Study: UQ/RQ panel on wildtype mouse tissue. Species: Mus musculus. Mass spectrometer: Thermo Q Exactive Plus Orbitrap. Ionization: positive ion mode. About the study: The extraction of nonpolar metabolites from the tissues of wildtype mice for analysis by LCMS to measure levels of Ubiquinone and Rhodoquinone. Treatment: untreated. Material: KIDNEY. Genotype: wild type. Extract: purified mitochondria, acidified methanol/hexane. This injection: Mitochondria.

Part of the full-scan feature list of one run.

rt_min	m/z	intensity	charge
9.92	840.432	1.8e5	-
9.94	840.443	1.7e5	-
9.96	905.614	2.6e5	-
9.96	906.628	2.0e5	-
10.01	918.546	2.0e5	-
10.01	831.571	2.1e5	-
10.02	770.503	9.1e5	1
10.02	804.556	7.9e5	1
10.02	784.477	3.5e5	-
10.02	786.494	3.4e5	1
10.02	810.478	2.5e5	-
10.02	892.529	2.5e5	-
10.02	881.508	2.5e5	1
10.02	858.516	2.3e5	-
10.02	785.492	2.0e5	-
10.02	788.517	2.2e6	1
10.02	762.493	1.6e6	1
10.02	756.551	1.4e6	1
10.02	796.519	1.1e6	1
10.02	909.545	6.1e5	-
10.02	856.597	3.4e5	1
10.02	818.493	2.3e5	1
10.02	905.529	2.2e5	-
10.02	934.550	2.1e5	1
10.02	931.528	1.8e5	1
10.02	842.601	1.8e5	1
10.02	878.478	1.7e5	1
10.02	964.531	1.6e5	-
10.02	828.554	1.3e6	1
10.02	833.586	4.6e5	-
10.02	815.563	3.8e5	-
10.03	858.531	2.1e5	-
10.03	933.546	3.8e5	-
10.03	906.601	2.0e5	-
10.03	832.584	9.6e5	-
10.03	910.549	3.4e5	-
10.03	859.539	2.5e5	-
10.04	786.507	2.3e5	-
10.04	836.549	7.9e5	-
10.04	912.578	2.0e5	-
10.06	844.525	2.4e5	1
10.06	798.534	3.2e5	1
10.07	804.517	3.0e5	-
10.07	762.501	5.6e5	-
10.09	836.525	8.8e5	-
10.10	836.550	8.7e5	-
10.10	804.554	1.7e5	-
10.15	770.493	2.0e5	-
10.15	766.643	1.6e5	1
10.16	776.549	9.4e5	-
10.17	836.548	8.8e5	-
10.17	774.542	6.2e6	1
10.17	796.506	2.5e5	-
10.18	705.582	2.3e5	-
10.20	703.575	2.0e6	-
10.20	828.563	2.3e5	-
10.20	787.591	7.9e5	-
10.20	804.578	1.7e5	-
10.22	762.593	4.5e5	-
10.22	704.578	9.0e5	-
10.23	804.577	1.8e5	-
10.23	770.514	1.6e5	-
10.28	779.553	2.2e5	-
10.29	762.609	4.7e5	-
10.36	778.551	4.6e5	-
10.37	746.590	4.6e5	-
10.39	718.528	2.6e5	-
10.47	716.523	2.1e6	-
10.47	836.547	8.7e5	-
10.48	717.526	9.4e5	-
10.55	724.528	6.7e6	-
10.56	836.547	8.4e5	-
10.58	725.531	3.1e6	-
10.61	836.525	8.6e5	-
10.76	743.541	1.3e6	-
10.77	836.526	8.8e5	-
10.79	836.548	8.2e5	-
10.80	742.537	2.9e6	-
10.84	902.564	1.8e5	-
10.93	788.509	3.5e5	-
10.94	747.616	1.9e5	-
10.96	788.530	3.7e5	-
10.97	822.454	1.8e5	-
10.99	746.614	3.9e5	-
11.00	747.617	1.8e5	-
11.03	746.591	4.0e5	-
11.05	747.595	1.8e5	-
11.06	788.530	3.8e5	-
11.09	788.510	3.6e5	-
11.24	787.615	6.9e5	-
11.32	787.590	7.5e5	-
11.35	837.529	3.9e5	-
11.37	787.615	7.4e5	-
11.37	837.529	4.0e5	-
11.39	837.555	3.6e5	-
11.41	837.529	3.8e5	-
11.44	787.590	8.3e5	-
11.44	836.549	6.7e5	-
